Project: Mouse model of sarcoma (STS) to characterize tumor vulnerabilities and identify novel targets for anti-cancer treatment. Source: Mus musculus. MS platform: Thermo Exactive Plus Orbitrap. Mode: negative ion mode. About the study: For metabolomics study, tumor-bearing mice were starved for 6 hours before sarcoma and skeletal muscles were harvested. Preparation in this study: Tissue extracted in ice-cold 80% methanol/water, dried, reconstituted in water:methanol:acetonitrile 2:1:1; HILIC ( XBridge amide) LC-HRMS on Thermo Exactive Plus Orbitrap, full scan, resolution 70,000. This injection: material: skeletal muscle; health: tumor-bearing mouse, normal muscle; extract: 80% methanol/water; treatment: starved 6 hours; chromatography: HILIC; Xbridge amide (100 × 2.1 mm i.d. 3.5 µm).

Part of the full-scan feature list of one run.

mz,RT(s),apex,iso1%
255.263,106,5.3e4,-
191.144,106,5.2e4,-
161.914,106,5.1e4,-
239.159,106,3.9e4,-
177.092,106,3.6e4,-
112.986,106,2.3e4,-
421.254,106,1.5e4,-
251.166,106,1.5e4,-
307.265,107,2.9e5,22
641.408,107,2.3e5,35
119.050,107,2.2e5,-
155.108,107,1.6e5,-
200.108,107,1.5e5,-
483.273,107,1.1e5,-
213.092,107,9.9e4,-
118.030,107,9.7e4,-
354.265,107,9.3e4,-
281.262,107,9.1e4,-
255.259,107,8.6e4,-
263.129,107,8.3e4,-
313.238,107,7.4e4,-
117.046,107,7.1e4,-
167.108,107,7.0e4,-
382.239,107,5.6e4,-
315.197,107,5.5e4,-
255.370,107,5.2e4,-
315.255,107,4.5e4,-
392.133,107,4.3e4,-
197.061,107,4.2e4,-
510.228,107,3.7e4,-
455.317,107,2.1e4,-
71.013,107,1.4e4,-
164.978,109,2.5e5,-
293.191,109,2.0e5,26
213.056,109,2.0e5,17
194.989,109,1.9e5,-
112.052,109,1.9e5,-
283.203,109,1.9e5,20
453.157,109,1.8e5,27
451.229,109,1.6e5,17
